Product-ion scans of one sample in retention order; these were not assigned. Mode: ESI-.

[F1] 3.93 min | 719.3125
[
[79.957, 429]
[122.973, 1000]
[152.997, 500]
[165.043, 429]
[182.048, 429]
[198.043, 429]
[222.924, 429]
[234.054, 429]
[236.288, 429]
[255.238, 500]
[266.908, 429]
[276.982, 429]
[388.979, 500]
[463.013, 1000]
]

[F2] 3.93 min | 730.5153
[
[167.010, 172]
[171.042, 172]
[182.059, 172]
[183.056, 172]
[335.059, 172]
[335.169, 172]
[339.197, 172]
[408.139, 172]
[419.793, 172]
[431.352, 201]
[465.193, 172]
[498.109, 172]
[656.454, 1000]
[719.279, 603]
]

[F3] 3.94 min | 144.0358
[
[41.999, 500]
[61.990, 1000]
[80.915, 428]
[82.027, 500]
[99.921, 500]
[116.045, 428]
]

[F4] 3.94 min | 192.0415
[
[61.990, 97]
[63.963, 340]
[72.005, 97]
[79.958, 1000]
[89.024, 97]
[90.984, 226]
[93.001, 226]
[94.029, 113]
[106.018, 97]
[107.989, 113]
[118.035, 113]
[120.045, 113]
[124.005, 226]
[182.050, 226]
]

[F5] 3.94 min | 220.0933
[
[41.004, 286]
[59.014, 1000]
[60.015, 286]
[61.017, 286]
[61.990, 1000]
[71.014, 286]
[72.006, 286]
[79.955, 286]
[80.964, 333]
[81.956, 286]
[89.003, 286]
[100.045, 333]
[100.937, 286]
[106.984, 333]
]

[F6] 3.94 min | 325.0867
[
[59.016, 500]
[61.989, 1000]
[67.028, 428]
[68.995, 500]
[73.027, 428]
[80.962, 428]
[167.001, 500]
[182.040, 500]
[183.014, 500]
[190.066, 500]
[198.951, 500]
[208.032, 500]
[228.045, 500]
[264.954, 500]
]

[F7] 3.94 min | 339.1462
[
[59.012, 1000]
[61.989, 1000]
[80.916, 286]
[89.023, 286]
[98.060, 286]
[108.019, 286]
[112.989, 286]
[116.929, 286]
[119.033, 333]
[122.973, 286]
[125.013, 286]
[127.071, 286]
[135.041, 286]
[205.027, 333]
]

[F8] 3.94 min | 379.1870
[
[42.000, 428]
[59.014, 500]
[60.020, 428]
[61.990, 500]
[65.039, 428]
[78.961, 500]
[122.978, 500]
[182.031, 500]
[195.134, 1000]
[258.949, 500]
[305.046, 1000]
[320.162, 500]
[339.177, 500]
[341.214, 1000]
]

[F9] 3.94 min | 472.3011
[
[61.991, 250]
[74.025, 214]
[79.958, 214]
[109.038, 214]
[118.049, 214]
[144.080, 500]
[182.046, 250]
[195.134, 250]
[251.099, 500]
[256.213, 250]
[267.023, 250]
[384.260, 250]
[410.254, 250]
[428.263, 1000]
]

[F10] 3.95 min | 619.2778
[
[83.014, 59]
[115.039, 59]
[122.967, 59]
[129.059, 59]
[152.983, 59]
[182.052, 118]
[235.078, 59]
[249.063, 59]
[303.235, 59]
[365.146, 59]
[371.998, 59]
[425.166, 294]
[466.155, 59]
[481.180, 1000]
]

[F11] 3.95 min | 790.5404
[
[83.014, 171]
[144.049, 171]
[182.059, 171]
[253.210, 171]
[257.950, 171]
[305.120, 171]
[324.134, 171]
[425.163, 200]
[481.196, 400]
[619.273, 400]
[656.422, 1000]
[727.481, 200]
[730.323, 200]
[730.478, 600]
]

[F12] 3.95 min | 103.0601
[
[45.004, 1000]
]

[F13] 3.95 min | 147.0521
[
[61.989, 1000]
[63.064, 48]
[63.459, 48]
]

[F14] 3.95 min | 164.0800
[
[72.009, 425]
[77.039, 113]
[91.055, 61]
[103.054, 1000]
[147.043, 228]
]

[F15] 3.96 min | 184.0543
[
[65.015, 171]
[79.960, 600]
[81.956, 1000]
[82.959, 171]
[93.975, 171]
[94.986, 171]
[98.027, 171]
[106.987, 171]
[107.992, 171]
[108.982, 200]
[110.986, 171]
[125.997, 200]
[138.025, 200]
[182.052, 200]
]

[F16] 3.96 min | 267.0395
[
[44.980, 65]
[55.020, 65]
[59.011, 151]
[61.988, 377]
[79.958, 75]
[80.964, 75]
[92.025, 75]
[98.952, 75]
[108.016, 75]
[108.996, 151]
[124.008, 151]
[135.031, 1000]
[149.044, 151]
[182.052, 774]
]

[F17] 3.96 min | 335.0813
[
[42.000, 400]
[45.990, 200]
[59.016, 171]
[61.992, 800]
[78.960, 600]
[81.035, 171]
[97.026, 200]
[110.979, 200]
[125.034, 1000]
[176.970, 200]
[182.040, 200]
[185.077, 200]
[191.012, 400]
[209.022, 200]
]

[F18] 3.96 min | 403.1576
[
[61.989, 48]
[79.956, 29]
[182.046, 1000]
]

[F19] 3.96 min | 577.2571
[
[59.015, 60]
[61.989, 40]
[79.957, 20]
[122.974, 60]
[124.973, 40]
[152.986, 20]
[169.068, 20]
[182.050, 1000]
[227.063, 20]
[413.137, 20]
[490.302, 20]
[514.293, 20]
[517.172, 20]
[533.297, 20]
]

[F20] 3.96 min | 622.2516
[
[61.989, 1000]
[62.936, 26]
[96.975, 26]
[122.978, 26]
[124.008, 26]
[138.948, 26]
[171.075, 26]
[182.048, 91]
[182.822, 26]
[322.050, 31]
[480.013, 31]
[539.360, 31]
[586.214, 31]
[604.240, 31]
]

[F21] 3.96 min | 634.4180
[
[61.993, 28]
[63.003, 24]
[79.960, 28]
[80.918, 24]
[122.979, 28]
[124.008, 28]
[133.837, 24]
[182.052, 1000]
[470.101, 28]
[541.317, 28]
[571.352, 56]
[574.170, 28]
[616.238, 28]
[622.302, 28]
]

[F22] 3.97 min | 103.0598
[
[41.998, 1000]
]

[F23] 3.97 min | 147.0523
[
[61.988, 1000]
[73.025, 66]
[75.005, 28]
[87.016, 28]
[103.060, 28]
[120.039, 28]
]

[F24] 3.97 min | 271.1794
[
[42.002, 333]
[44.012, 286]
[44.997, 667]
[59.015, 286]
[61.986, 286]
[70.029, 286]
[81.033, 286]
[83.051, 667]
[89.023, 286]
[100.073, 1000]
[127.037, 333]
[188.928, 333]
[193.082, 333]
[252.960, 333]
]

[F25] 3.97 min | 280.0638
[
[42.000, 25]
[58.010, 25]
[59.014, 1000]
[61.991, 75]
[71.012, 50]
[89.023, 290]
[100.041, 477]
[101.026, 125]
[119.034, 100]
[124.011, 50]
[125.989, 50]
[141.980, 50]
[147.047, 50]
[164.073, 50]
]

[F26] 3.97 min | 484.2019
[
[59.014, 78]
[61.988, 1000]
[80.916, 78]
[83.012, 91]
[89.023, 91]
[94.984, 78]
[112.953, 78]
[122.968, 91]
[131.036, 78]
[140.075, 78]
[326.032, 91]
[342.035, 91]
[360.155, 91]
[424.089, 183]
]

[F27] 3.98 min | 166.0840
[
[42.000, 1000]
[61.989, 857]
[64.009, 857]
[66.011, 1000]
[67.950, 857]
[73.008, 857]
[74.011, 857]
[79.957, 857]
[94.035, 857]
[103.057, 1000]
[104.065, 857]
[105.058, 857]
[108.026, 857]
[119.045, 857]
]

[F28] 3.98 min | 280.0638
[
[58.031, 48]
[59.012, 1000]
[61.991, 48]
[71.013, 72]
[72.009, 24]
[83.013, 96]
[89.022, 120]
[100.039, 300]
[101.026, 72]
[119.034, 96]
[141.982, 48]
[147.047, 48]
[164.072, 72]
[169.981, 48]
]

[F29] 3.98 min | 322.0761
[
[59.011, 85]
[61.988, 170]
[72.010, 265]
[100.043, 85]
[101.024, 85]
[103.056, 43]
[125.986, 85]
[141.984, 85]
[147.045, 340]
[164.072, 1000]
[169.974, 128]
[174.988, 43]
[200.011, 43]
[217.073, 43]
]

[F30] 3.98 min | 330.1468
[
[41.999, 185]
[58.027, 185]
[61.990, 277]
[74.025, 185]
[87.055, 185]
[98.024, 185]
[112.041, 185]
[124.040, 277]
[127.050, 369]
[129.070, 185]
[164.077, 277]
[167.044, 1000]
[199.070, 277]
[270.111, 369]
]

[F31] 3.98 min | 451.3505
[
[42.000, 500]
[59.016, 500]
[61.992, 500]
[80.918, 500]
[113.022, 500]
[122.976, 1000]
[164.072, 1000]
[167.019, 500]
[186.009, 500]
[224.169, 500]
[225.054, 500]
[230.012, 1000]
[270.102, 1000]
[367.278, 1000]
]

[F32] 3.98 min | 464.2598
[
[61.988, 1000]
[122.978, 400]
[164.079, 200]
[217.002, 200]
[243.074, 200]
[306.070, 200]
[313.205, 200]
[322.053, 800]
[357.192, 200]
[383.186, 200]
[401.196, 200]
[426.297, 200]
[451.331, 400]
[464.257, 200]
]

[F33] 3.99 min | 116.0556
[
[59.018, 857]
[65.023, 857]
[116.057, 1000]
]

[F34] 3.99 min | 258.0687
[
[57.001, 429]
[59.012, 1000]
[59.985, 429]
[61.985, 429]
[72.011, 429]
[75.010, 429]
[77.014, 429]
[79.980, 429]
[90.028, 429]
[94.983, 429]
[100.038, 1000]
[101.021, 429]
[103.053, 429]
[181.010, 500]
]

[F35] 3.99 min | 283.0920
[
[61.989, 1000]
]

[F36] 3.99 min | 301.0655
[
[59.012, 231]
[61.988, 1000]
[78.915, 46]
[89.026, 46]
[115.006, 46]
[116.050, 92]
[130.068, 92]
[134.986, 92]
[158.934, 46]
[175.009, 46]
[201.026, 46]
[203.088, 92]
[223.146, 46]
[241.161, 92]
]

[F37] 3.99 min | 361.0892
[
[59.016, 255]
[61.989, 255]
[95.010, 128]
[95.933, 128]
[122.984, 128]
[130.065, 255]
[139.980, 128]
[169.976, 128]
[173.018, 128]
[186.980, 128]
[201.144, 128]
[203.082, 255]
[283.042, 255]
[301.049, 1000]
]

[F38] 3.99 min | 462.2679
[
[59.014, 45]
[61.990, 133]
[89.024, 45]
[122.978, 45]
[130.087, 222]
[149.039, 45]
[152.039, 45]
[181.103, 133]
[185.169, 133]
[228.081, 45]
[268.200, 45]
[286.169, 45]
[312.188, 1000]
[426.279, 89]
]

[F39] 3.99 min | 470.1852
[
[61.988, 1000]
[89.027, 107]
[120.019, 107]
[131.020, 107]
[132.045, 107]
[142.054, 107]
[147.040, 107]
[152.035, 107]
[160.073, 107]
[164.072, 124]
[168.023, 124]
[187.055, 124]
[312.186, 124]
[462.252, 249]
]

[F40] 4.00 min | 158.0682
[
[57.976, 500]
[59.017, 1000]
[60.015, 500]
[61.994, 500]
[79.955, 428]
[80.963, 428]
[82.067, 428]
[98.034, 428]
[128.058, 500]
[130.061, 500]
]

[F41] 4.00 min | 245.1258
[
[57.973, 286]
[59.015, 667]
[61.991, 286]
[80.054, 286]
[84.015, 286]
[101.021, 286]
[110.998, 286]
[115.039, 286]
[116.069, 667]
[116.931, 333]
[129.108, 1000]
[137.039, 286]
[182.052, 333]
[185.154, 333]
]

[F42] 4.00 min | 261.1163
[
[42.000, 428]
[59.015, 500]
[62.991, 428]
[73.029, 500]
[78.986, 428]
[91.057, 428]
[93.032, 500]
[96.963, 1000]
[98.953, 428]
[99.056, 428]
[115.021, 428]
[116.050, 500]
[148.047, 1000]
[187.069, 500]
]

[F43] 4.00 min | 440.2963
[
[61.989, 1000]
[83.014, 428]
[120.966, 428]
[121.991, 428]
[122.976, 428]
[130.017, 428]
[143.031, 428]
[170.055, 500]
[199.175, 500]
[225.157, 500]
[240.034, 500]
[273.020, 500]
[284.081, 500]
[356.213, 500]
]

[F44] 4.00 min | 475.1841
[
[59.017, 428]
[61.985, 1000]
[85.031, 428]
[89.027, 428]
[98.025, 428]
[111.001, 428]
[112.955, 428]
[146.968, 428]
[159.053, 428]
[162.130, 428]
[189.009, 428]
[195.001, 428]
[394.288, 500]
[412.289, 1000]
]

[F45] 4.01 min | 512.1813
[
[60.016, 171]
[61.988, 400]
[79.956, 171]
[116.926, 200]
[273.924, 200]
[325.003, 200]
[348.117, 200]
[348.894, 200]
[430.121, 200]
[449.152, 400]
[451.352, 200]
[452.320, 1000]
[468.263, 200]
[498.262, 200]
]

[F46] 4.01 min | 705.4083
[
[154.997, 286]
[179.046, 286]
[181.001, 286]
[219.077, 286]
[245.037, 286]
[265.066, 286]
[271.166, 286]
[291.195, 286]
[302.062, 286]
[426.204, 333]
[452.341, 333]
[651.355, 333]
[669.389, 1000]
[705.401, 667]
]

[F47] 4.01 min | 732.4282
[
[61.989, 214]
[217.038, 214]
[246.083, 214]
[272.185, 214]
[285.010, 214]
[288.954, 214]
[322.063, 214]
[337.078, 214]
[382.944, 214]
[426.242, 214]
[444.058, 214]
[448.020, 214]
[464.054, 214]
[669.386, 1000]
]

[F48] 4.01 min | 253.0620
[
[57.975, 250]
[59.015, 214]
[61.985, 250]
[79.955, 250]
[80.963, 214]
[89.030, 214]
[97.008, 214]
[106.983, 250]
[124.010, 1000]
[127.951, 214]
[130.946, 214]
[139.092, 214]
[174.933, 500]
[190.038, 250]
]

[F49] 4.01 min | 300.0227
[
[45.996, 86]
[59.015, 200]
[61.994, 200]
[63.991, 86]
[72.007, 86]
[78.918, 1000]
[79.957, 86]
[80.070, 86]
[80.915, 86]
[84.055, 86]
[91.023, 86]
[96.964, 100]
[218.003, 100]
[224.022, 200]
]

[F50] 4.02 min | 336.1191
[
[60.020, 171]
[61.990, 1000]
[78.911, 171]
[103.011, 171]
[110.018, 171]
[112.047, 171]
[115.019, 171]
[119.048, 200]
[120.017, 171]
[121.028, 171]
[124.049, 171]
[140.916, 171]
[145.027, 171]
[180.066, 400]
]

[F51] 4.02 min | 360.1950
[
[59.014, 500]
[60.019, 500]
[61.990, 500]
[68.013, 428]
[95.027, 1000]
[122.977, 1000]
[128.039, 500]
[130.084, 500]
[138.971, 500]
[180.053, 500]
[223.007, 500]
[226.118, 1000]
[286.131, 500]
[301.037, 500]
]

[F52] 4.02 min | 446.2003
[
[61.990, 347]
[87.009, 347]
[100.036, 208]
[101.026, 208]
[124.038, 347]
[126.056, 579]
[132.064, 658]
[133.050, 208]
[150.051, 208]
[168.061, 278]
[174.079, 278]
[224.092, 347]
[251.101, 347]
[257.114, 1000]
]

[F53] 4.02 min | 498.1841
[
[45.997, 428]
[61.994, 500]
[65.013, 428]
[95.023, 428]
[119.031, 428]
[132.068, 500]
[147.014, 500]
[225.084, 500]
[254.112, 500]
[283.124, 1000]
[338.951, 500]
[402.176, 500]
[446.184, 1000]
[454.292, 500]
]

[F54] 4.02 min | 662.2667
[
[142.019, 108]
[153.994, 108]
[183.983, 108]
[196.980, 108]
[208.060, 108]
[474.967, 126]
[486.978, 126]
[563.201, 380]
[580.000, 126]
[588.168, 714]
[605.208, 1000]
[624.319, 126]
[626.276, 126]
[631.199, 253]
]

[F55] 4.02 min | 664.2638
[
[61.990, 214]
[111.027, 214]
[116.970, 214]
[122.981, 214]
[565.171, 250]
[588.168, 250]
[590.177, 750]
[605.166, 250]
[607.211, 1000]
[620.301, 250]
[631.156, 250]
[633.188, 500]
[662.220, 250]
[662.343, 250]
]

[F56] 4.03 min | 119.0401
[
[59.014, 1000]
]

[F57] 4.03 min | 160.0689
[
[59.012, 1000]
[89.010, 67]
[97.062, 67]
[116.056, 67]
[116.926, 67]
[130.061, 67]
[132.040, 67]
]

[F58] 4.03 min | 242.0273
[
[61.993, 1000]
[78.915, 286]
[79.958, 1000]
[80.967, 286]
[84.994, 286]
[87.005, 286]
[94.975, 286]
[96.046, 286]
[106.985, 286]
[115.980, 286]
[154.036, 286]
[158.001, 286]
[172.156, 286]
[178.020, 667]
]

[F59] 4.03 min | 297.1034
[
[43.025, 428]
[59.015, 428]
[61.018, 428]
[61.989, 1000]
[69.034, 428]
[71.012, 428]
[74.966, 428]
[79.957, 500]
[87.002, 428]
[94.984, 428]
[95.974, 428]
[122.971, 500]
[149.008, 500]
[264.983, 1000]
]

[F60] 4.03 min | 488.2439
[
[59.019, 286]
[61.985, 666]
[79.957, 286]
[95.952, 286]
[117.042, 286]
[117.928, 286]
[122.973, 1000]
[124.008, 286]
[126.908, 286]
[135.033, 286]
[171.014, 333]
[245.120, 333]
[301.007, 333]
[406.084, 333]
]

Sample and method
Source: Haliotis discus hannai
Instrument: ABI Sciex 5600 TripleTOF
Method: negative ion mode, HILIC
Material: hepatopancreas
Acclimation: 30 °C for 62 days
Treatment: 31 °C acute heat for 3 hours
This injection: chromatography: HILIC; Acquity UPLC BEH Amide (100 x 2.1mm, 1.7µm); heat exposure: group H exposure to 31°C for 3hours
Project: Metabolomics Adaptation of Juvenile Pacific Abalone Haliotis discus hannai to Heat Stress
